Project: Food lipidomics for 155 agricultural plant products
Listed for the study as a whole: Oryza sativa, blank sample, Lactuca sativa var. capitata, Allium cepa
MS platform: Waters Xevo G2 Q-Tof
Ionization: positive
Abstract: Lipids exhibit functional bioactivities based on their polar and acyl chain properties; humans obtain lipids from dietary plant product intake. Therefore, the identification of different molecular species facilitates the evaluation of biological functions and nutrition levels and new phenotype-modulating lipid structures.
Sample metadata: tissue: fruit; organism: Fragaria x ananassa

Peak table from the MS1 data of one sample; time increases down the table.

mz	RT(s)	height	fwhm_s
199.175	426	2.2e2	13
913.766	427	7.5e2	3
782.563	427	6.3e2	3
855.712	427	5.5e2	2
171.148	427	4.6e2	6
903.512	427	4.4e2	2
805.545	427	4.3e2	4
338.345	427	3.6e2	5
158.152	427	3.1e2	2
392.282	427	2.4e2	2
125.108	427	4.9e2	12
807.542	427	4.3e2	2
338.340	427	2.6e2	6
816.707	428	6.1e2	6
207.159	428	2.9e2	13
944.833	428	2.8e2	4
760.579	429	2.7e2	5
891.367	430	8.8e2	6
935.752	430	6.9e2	7
874.667	430	6.1e2	6
1034.597	430	4.0e2	8
894.266	430	3.3e2	8
984.778	430	3.2e2	5
890.957	431	1.0e3	5
917.722	431	8.4e2	6
993.792	431	6.0e2	6
992.800	431	5.2e2	8
1442.997	431	3.1e2	7
986.804	431	2.7e2	9
169.131	433	6.5e2	14
1004.785	433	5.6e2	5
972.791	433	5.2e2	8
183.141	433	3.1e2	9
149.926	434	5.7e2	9
979.781	434	5.5e2	9
963.742	434	3.7e2	8
183.154	434	2.6e2	7
917.747	435	4.4e2	11
784.590	435	4.1e2	12
137.108	435	2.9e2	8
854.694	435	2.4e2	9
715.502	435	2.4e2	9
392.275	436	3.5e2	9
764.667	436	3.1e2	9
994.773	436	2.7e2	8
171.145	437	5.5e2	7
167.036	437	5.1e2	6
985.807	437	2.6e2	11
845.654	438	6.6e2	4
955.792	438	5.3e2	7
980.272	438	3.6e2	4
151.122	438	3.4e2	5
427.373	439	3.8e2	11
916.803	439	3.5e2	7
251.184	439	2.8e2	7
391.285	439	9.1e2	12
924.760	440	3.8e2	4
782.548	440	3.6e2	5
690.502	440	2.4e2	5
922.760	440	9.1e2	7
997.808	440	7.2e2	4
889.647	440	4.4e2	4
958.582	440	3.7e2	4
938.745	440	3.5e2	8
780.545	440	3.3e2	29
183.147	440	3.3e2	6
128.106	440	3.0e2	6
942.803	440	2.6e2	8
941.784	441	6.2e2	4
937.765	442	9.6e2	9
790.693	442	8.3e2	7
941.802	442	3.3e2	8
716.519	443	3.7e2	15
1003.801	445	4.5e2	6
967.775	446	9.8e2	10
976.790	446	6.3e2	8
987.812	446	4.0e2	7
895.628	448	8.5e2	6
977.795	448	7.4e2	6
598.493	448	3.5e2	8
988.801	448	3.1e2	13
980.798	449	9.7e2	13
981.788	449	8.1e2	7
169.137	449	6.0e2	19
940.800	449	5.2e2	13
891.707	449	3.8e2	10
190.958	450	7.3e2	21
916.792	450	7.2e2	8
985.785	450	6.0e2	13
1011.826	450	4.8e2	6
183.150	452	5.3e2	6
947.783	452	4.6e2	16
706.636	453	6.8e2	6
149.022	453	6.4e2	21
946.767	454	8.2e2	9
958.798	454	5.5e2	10
536.433	454	4.5e2	23
279.158	454	3.1e2	8
392.285	454	3.0e2	9
170.132	456	7.0e2	40
970.803	456	3.4e2	7
714.511	456	2.9e2	7
943.799	457	7.0e2	4
147.933	457	6.5e2	58
111.092	457	4.2e2	5
941.767	457	3.7e2	17
756.558	457	2.4e2	9
912.805	457	1.0e3	11
925.763	457	7.3e2	4
188.954	457	5.6e2	10
868.873	457	4.6e2	8
952.784	458	9.2e2	8
870.548	460	5.2e2	5
868.474	460	4.9e2	8
997.828	460	4.9e2	10
988.785	460	3.8e2	11
969.787	462	9.0e2	13
951.768	462	6.0e2	13
877.616	462	5.8e2	9
987.622	464	9.3e2	9
974.829	464	8.5e2	12
978.807	464	8.0e2	10
975.784	464	6.0e2	11
151.124	464	5.2e2	23
1009.839	464	4.2e2	7
966.830	465	4.0e2	11
961.795	467	4.1e2	11
940.814	467	3.2e2	18
782.564	468	4.7e2	16
149.027	468	3.5e2	10
952.793	470	8.4e2	13
149.931	470	6.3e2	26
155.120	470	2.3e2	17
855.526	472	5.9e2	7
188.962	472	5.2e2	35
758.569	472	4.1e2	10
869.712	472	3.5e2	7
927.789	474	8.2e2	11
987.794	474	7.4e2	21
915.790	474	6.0e2	13
972.825	474	6.0e2	14
960.790	474	5.0e2	8
955.830	474	4.8e2	9
868.743	474	2.9e2	20
949.800	475	1.0e3	16
958.794	475	6.3e2	7
897.250	477	5.2e2	11
784.585	477	4.6e2	14
945.821	477	3.5e2	14
980.810	479	6.4e2	12
956.793	479	2.9e2	11
984.822	481	1.0e3	13
1028.892	481	8.3e2	16
971.796	481	7.4e2	13
1015.839	481	5.7e2	8
1029.879	481	3.4e2	9
794.717	481	2.7e2	27
981.829	482	5.1e2	11
892.755	482	5.0e2	16
147.939	484	3.8e2	14
279.155	484	2.6e2	16
920.682	484	2.2e2	9
880.768	486	3.1e2	9
1053.871	488	2.6e2	13
895.745	490	7.9e2	11
808.730	490	4.3e2	9
879.716	492	1.0e3	9
960.817	492	1.0e3	9
990.867	492	9.3e2	14
930.804	492	8.5e2	7
944.815	493	9.6e2	11
905.702	493	7.6e2	13
895.699	493	3.2e2	17
155.120	493	2.5e2	26
975.855	493	2.2e2	7
977.840	495	5.5e2	16
957.856	495	3.4e2	11
955.846	497	8.3e2	12
601.516	497	5.6e2	9
1043.654	497	4.4e2	12
1040.657	497	3.2e2	11
129.102	497	2.7e2	20
796.733	499	8.0e2	12
901.057	499	5.7e2	13
903.836	499	4.7e2	14
599.510	499	4.1e2	13
953.800	499	3.9e2	14
1026.880	499	2.7e2	12
983.848	501	7.6e2	14
188.962	501	6.9e2	15
892.720	501	5.7e2	26
898.369	501	4.3e2	9
1009.815	501	3.6e2	11
169.135	503	8.4e2	95
981.858	503	6.7e2	8
921.704	503	4.3e2	11
1041.869	504	7.0e2	11
1042.887	504	4.8e2	10
995.826	504	4.4e2	9
111.094	504	3.3e2	35
